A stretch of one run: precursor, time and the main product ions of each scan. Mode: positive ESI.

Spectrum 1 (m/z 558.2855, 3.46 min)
86.1028 24
120.0838 55
127.0909 25
129.1082 28
147.1163 27
155.0835 39
159.0922 32
160.0820 39
173.1290 22
187.1114 27
197.1303 23
201.1233 28
205.1024 33
215.1408 100
218.1502 25
222.0772 29
227.0983 21
229.1211 27
229.1550 58
233.0947 27
242.1515 23
243.1342 29
263.1409 24
272.1031 21
300.1541 22
330.1658 26
331.1629 31
413.7330 32

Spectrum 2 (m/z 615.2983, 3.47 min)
86.1016 22
169.1351 56
187.1095 26
201.1261 27
212.1037 33
213.1634 24
215.1425 37
217.0829 25
217.1385 100
219.1347 24
229.1180 40
229.1553 38
231.1732 27
243.1348 24
245.1286 44
254.1523 21
268.1652 23
286.1387 58
327.1307 26
344.1447 21
357.2134 31
360.1573 54
385.2088 46
386.2023 23
415.1790 34
441.2119 22
486.2188 41
613.3439 46

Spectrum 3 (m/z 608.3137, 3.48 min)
101.0749 15
110.0749 10
120.0836 13
147.1158 8
231.1142 18
235.1187 21
237.1238 100
238.1276 12
244.1638 15
246.1842 5
249.1231 27
259.1076 18
265.1180 57
266.1201 12
276.1346 10
277.1171 9
373.2057 8
387.1655 29
388.1662 6
405.1750 16
406.2322 11
412.1848 11
461.2549 7
470.2380 5
502.2502 18
568.2957 9
589.3280 10
601.3188 11

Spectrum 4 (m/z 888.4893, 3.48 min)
159.0895 3
204.1311 4
208.0611 3
213.1245 3
214.1692 3
215.1390 3
217.1234 3
229.1501 3
258.1406 2
263.1454 2
300.1625 2
329.1492 3
329.1833 3
348.1604 3
386.2026 6
390.2125 22
391.2130 6
400.2141 4
454.2588 3
471.2882 3
499.2812 8
641.2866 2
647.3533 7
657.3398 2
685.3605 5
742.3967 4
886.4674 4
888.4932 100

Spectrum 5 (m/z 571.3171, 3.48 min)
120.0869 14
129.1066 21
136.0789 18
159.0787 14
171.1510 100
172.1535 16
185.1678 13
187.0722 22
199.1449 52
201.1238 12
203.1232 43
215.1060 14
215.1403 51
227.1015 15
227.1756 11
229.1221 13
229.1548 52
231.1158 12
243.1124 16
285.1545 18
286.1394 16
291.1656 20
314.1690 30
315.1723 12
356.1904 12
358.2003 23
385.2088 11
558.3221 17

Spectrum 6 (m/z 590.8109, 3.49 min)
86.1034 28
110.0763 24
129.1034 22
136.0797 23
173.1287 37
187.1086 39
201.1241 79
215.1384 41
229.1555 51
235.1183 22
240.1353 41
243.1129 26
243.1352 31
258.1457 100
261.1227 33
276.1657 28
279.1344 22
288.1356 52
300.1555 23
306.1483 23
327.1532 25
343.2357 74
345.1552 22
359.2112 26
371.2266 73
387.2091 33
422.2291 30
534.2485 30

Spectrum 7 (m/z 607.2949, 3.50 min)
110.0747 10
120.0847 13
129.1058 6
136.0787 7
147.1157 8
207.1261 6
235.1191 22
237.1238 100
238.1277 16
246.1812 5
265.1184 71
266.1215 10
363.6979 6
382.1832 6
387.1626 4
412.1850 11
413.1888 4
437.8896 6
470.2365 10
470.5736 11
492.2920 5
519.2592 12
519.5930 7
519.9322 6
589.3298 12
590.3372 4
605.3077 4
607.2979 39

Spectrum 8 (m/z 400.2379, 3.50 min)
86.1013 15
120.0841 82
121.0883 14
143.1203 100
144.1252 13
157.0999 28
167.0843 13
171.1153 36
172.1139 9
173.1320 25
175.1201 24
185.0944 37
185.1655 26
187.1440 12
201.1263 21
212.1403 14
213.1611 21
217.1326 11
219.1502 9
229.1551 36
245.1311 11
255.1457 27
270.1831 9
272.1703 24
280.1627 15
298.1745 13
332.1581 10
392.7419 19

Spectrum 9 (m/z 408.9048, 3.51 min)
86.1016 91
110.0771 35
120.0856 77
129.1039 54
130.0529 29
136.0808 35
147.1149 37
157.0998 32
166.0887 40
167.0865 27
171.1161 26
173.1315 40
175.1221 100
183.1506 25
187.1114 30
199.1105 40
211.1445 31
215.1393 95
216.1437 35
225.1714 31
226.1185 25
227.1071 48
231.1117 38
243.1343 51
270.1111 53
277.1176 71
304.1573 30
327.2137 52

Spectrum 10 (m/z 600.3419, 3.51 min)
120.0839 4
141.1061 4
169.0988 29
201.1251 7
203.1404 9
229.1183 5
254.1857 5
282.1803 28
283.1847 3
326.1693 18
327.1720 5
369.2149 4
371.2278 100
372.2297 20
373.2328 3
397.2068 46
398.2099 11
441.2701 4
482.2964 8
510.2911 27
511.2942 8

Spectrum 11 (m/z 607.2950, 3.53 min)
101.0747 5
110.0749 11
120.0838 14
129.1037 5
130.0896 5
136.0780 8
147.1160 6
159.0822 4
166.0624 4
207.1247 8
215.1393 5
229.1517 8
231.1107 5
235.1192 22
237.1238 100
238.1253 19
246.1869 5
261.1551 6
265.1183 80
266.1213 15
267.1232 4
359.1934 6
390.2018 6
412.1857 12
491.2470 5
532.3098 4
589.3301 12
605.3231 6

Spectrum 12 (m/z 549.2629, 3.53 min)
86.1018 42
110.0764 21
120.0859 60
132.1032 30
136.0798 16
143.1208 21
159.0945 19
171.1142 18
173.1313 15
185.0933 20
195.0895 24
201.1245 36
202.0847 48
214.1208 16
215.1411 19
219.1359 100
220.1418 16
226.1183 23
229.1175 29
230.0788 67
252.1076 23
263.1405 17
285.1579 20
287.1006 19
403.2006 22
431.2226 17
438.7081 17
547.2941 15

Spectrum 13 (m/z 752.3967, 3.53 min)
202.1218 14
215.1397 12
219.1336 58
229.1186 14
229.1539 19
230.1133 57
243.1364 13
330.1704 12
348.1767 33
401.1800 9
429.1638 12
446.1939 18
504.2447 10
528.2315 15
545.2613 37
627.3036 11
642.3522 12
643.3434 17
643.8402 14
644.3307 24
699.8808 19
700.3768 13
743.3790 14
743.8989 10
744.3947 13
749.3380 12
750.3690 23
752.4042 100

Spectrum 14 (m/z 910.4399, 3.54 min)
187.1075 14
215.1367 12
229.1578 12
261.1443 13
263.1349 13
344.2529 11
470.2938 15
472.7663 11
473.3237 14
530.2367 12
560.3146 15
599.3416 11
621.2938 16
640.3284 17
647.3141 13
663.2820 13
692.3800 12
698.3188 17
763.3373 15
802.3958 12
806.7535 11
889.4876 12
906.3925 13
906.4872 24
907.4537 53
908.4357 46
908.4653 53
910.4477 100

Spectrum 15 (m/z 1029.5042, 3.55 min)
138.0594 3
198.0511 2
204.0936 3
229.1613 3
263.1376 3
344.1598 3
366.1540 3
381.1736 3
428.2493 3
438.2390 3
446.2549 13
447.2574 4
488.2735 2
514.1634 2
606.3272 3
677.3636 2
680.3728 3
751.4011 3
787.3064 3
791.3931 2
866.9944 2
1025.4716 3
1025.5950 3
1026.5072 3
1026.5930 11
1027.4563 3
1027.5784 3
1029.5046 100

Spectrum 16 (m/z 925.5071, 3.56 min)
212.1044 3
229.1573 4
281.1201 3
325.1864 4
342.1821 4
455.2613 3
471.2542 52
472.2593 11
584.3419 4
779.4313 4
922.0122 100
923.0200 34
923.4603 4
925.5123 35

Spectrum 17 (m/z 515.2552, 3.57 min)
104.0566 20
120.0845 21
136.0800 5
143.1207 5
147.1160 8
171.1128 9
187.1449 8
191.1210 9
203.1167 5
206.1000 24
207.1025 5
215.1375 10
219.1112 9
228.1339 12
229.1533 10
248.1569 12
251.1218 100
252.1228 16
253.1175 7
263.1388 10
279.1157 24
280.1191 8
282.1477 7
288.1323 10
428.2438 6
442.2787 6
446.2585 31
447.2645 7

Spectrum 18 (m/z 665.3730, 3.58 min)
129.1050 18
143.1215 16
187.1100 17
201.1240 70
207.1129 33
215.1422 20
217.1199 16
219.1361 40
229.1178 100
229.1523 37
235.1097 43
260.1568 14
302.1541 21
303.1260 15
321.1407 14
330.1636 21
348.1880 13
387.1920 14
387.2193 21
452.2828 19
458.2595 15
486.2550 32
520.2686 26
551.3517 26
599.3409 17
603.3162 19
662.3161 15
663.3553 20

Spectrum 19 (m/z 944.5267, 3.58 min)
171.1470 3
229.1541 6
243.1360 4
261.0912 3
263.1443 5
266.1530 3
318.1769 4
357.2142 5
376.1829 5
401.2044 3
414.2177 4
415.2068 4
430.1946 3
441.1772 3
458.2166 4
471.2596 6
474.2538 3
561.2269 3
598.3474 3
599.2697 3
602.2362 3
607.3206 3
651.3577 3
684.3775 3
941.3871 4
942.4460 6
942.5058 3
944.5256 100

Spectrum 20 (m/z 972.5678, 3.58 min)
120.0879 7
147.1194 5
229.1519 8
264.1451 6
279.1320 6
284.1430 7
310.1770 5
313.1703 4
325.1061 5
325.1553 5
327.1817 6
367.1496 5
438.2286 7
471.2582 6
569.3229 5
597.2878 5
642.3222 6
681.3782 5
699.4015 5
738.3430 5
797.4398 9
955.5318 9
956.4696 5
968.4636 5
969.5107 8
970.3986 5
970.4857 12
972.5641 100

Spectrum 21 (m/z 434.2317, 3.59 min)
86.1017 15
102.0598 14
129.1057 26
143.0484 10
158.0955 10
175.1203 28
184.0737 13
185.0562 12
197.1293 9
202.0846 11
209.0932 12
213.0511 13
215.1138 21
215.1393 14
217.0830 17
226.1200 26
227.0672 7
230.0769 11
231.0976 9
232.1415 45
243.1428 14
245.0778 19
259.0935 9
282.0734 10
325.0666 12
328.1994 9
345.2237 100
346.2263 15

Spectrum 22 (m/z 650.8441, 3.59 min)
143.1181 1
171.1155 4
175.1237 2
202.0824 2
215.1399 2
229.1247 1
229.1537 2
230.0761 7
232.1404 7
263.1362 2
345.2245 5
359.1176 4
392.1775 1
458.3076 5
459.3113 1
488.1606 4
489.1628 1
536.3068 3
536.8156 2
537.3110 1
568.3470 1
586.3994 3
601.2403 1
642.3397 4
642.8309 3
648.3427 1
649.3233 2
650.8450 100

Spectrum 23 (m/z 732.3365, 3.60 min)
120.0847 13
129.1078 9
147.1162 11
187.1099 9
201.1285 8
215.1383 16
229.1534 16
243.1352 9
244.1293 11
258.1446 8
261.1208 10
265.1155 11
266.1240 7
276.1580 8
277.1525 7
284.1956 7
329.1450 7
330.1441 8
363.1818 11
412.1872 9
418.2053 7
457.2623 7
472.1963 9
532.2078 6
599.2974 7
729.3972 16
730.3924 21
732.3394 100

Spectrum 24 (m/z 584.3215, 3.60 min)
86.1043 11
120.0839 11
129.1044 7
136.0779 9
183.1505 100
184.1551 10
195.1157 9
199.1830 15
201.1239 14
204.1380 10
211.1460 69
215.1401 8
226.1141 7
227.1745 10
229.1552 21
244.1297 11
249.1725 8
253.1310 8
308.1969 15
357.2112 38
358.1775 10
479.2545 82
479.7600 38
480.2589 11
481.2540 13
534.2984 9
582.2874 8
582.3099 9

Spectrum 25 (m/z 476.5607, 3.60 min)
110.0750 100
120.0847 64
129.1063 50
130.0901 25
147.1152 42
159.0803 22
183.1136 32
186.1249 25
187.1087 24
187.1441 21
197.1322 22
200.1039 29
201.1250 21
214.1565 25
229.1196 21
229.1550 19
235.1168 28
237.1279 21
242.1479 20
243.1519 19
249.1250 18
261.1223 28
263.1384 47
287.1323 19
348.1901 28
428.2629 20
429.2609 25
467.2625 20

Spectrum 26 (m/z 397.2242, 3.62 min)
86.1016 13
120.0831 29
129.1052 33
130.0527 7
136.0743 7
143.1203 21
173.1282 100
174.1306 11
175.1203 6
184.1075 7
185.0918 10
201.1230 11
203.1344 7
209.0883 9
211.1436 9
212.1033 12
214.1165 14
226.1158 18
233.1627 17
244.1262 23
244.1585 8
245.1273 7
254.1157 7
255.1435 7
272.1701 7
357.2098 6
373.1817 13
391.1950 16

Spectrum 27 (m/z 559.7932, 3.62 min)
129.1061 11
131.0849 32
159.0815 37
190.0531 10
201.1231 17
208.0602 12
217.0837 15
228.1344 21
240.1329 12
245.1862 26
258.1438 23
269.1621 17
274.1043 23
275.1689 14
287.1711 35
297.1562 70
298.1604 12
302.1508 12
315.1669 100
316.1689 22
375.1493 15
382.2439 19
400.2537 49
410.2394 35
428.2498 64
429.2499 12
445.2746 24
446.2600 14

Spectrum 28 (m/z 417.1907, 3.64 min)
86.1036 10
107.0535 10
110.0757 93
119.0540 10
120.0854 34
136.0785 97
143.1217 19
156.0786 93
166.0620 20
171.1122 10
174.0921 17
176.1097 13
192.1027 17
193.0971 19
199.1803 13
201.1235 9
207.1235 19
225.0988 17
235.1186 44
237.1231 100
243.1093 49
245.1838 12
257.1415 13
283.1425 13
285.1345 22
342.1786 10
371.1702 9
400.1561 27

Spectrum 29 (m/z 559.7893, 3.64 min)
127.0524 20
129.1058 32
131.0844 22
145.0637 16
159.0900 54
173.0570 47
173.1311 20
183.1510 20
201.1252 18
215.1372 29
228.1351 23
258.1441 17
260.1980 26
269.1614 17
272.1719 23
274.1081 17
287.1721 22
297.1541 62
300.1643 19
315.1644 100
316.1513 17
358.1712 18
373.1889 23
382.2460 17
400.2533 24
410.2367 23
428.2475 34
445.2749 17

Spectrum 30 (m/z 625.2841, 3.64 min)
120.0840 7
147.0801 5
156.0804 9
166.0895 4
171.1155 4
187.1080 3
201.1220 5
215.1397 5
229.1544 3
235.1175 3
237.1238 20
238.1294 4
243.1142 5
248.1228 4
257.1225 3
265.1180 24
266.1201 5
330.1652 4
380.1392 3
412.1864 3
419.6938 6
457.1897 4
622.0266 100
622.3158 7
623.0308 31
623.2676 3
623.3181 5
625.2892 6

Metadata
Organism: Mus musculus
Instrument: maXis 4G
Material: ileum
Treatment: PLT bile acid gavage
Extract: methanol-water (7:3)
Title: Bile acids gavage experiment
Accession: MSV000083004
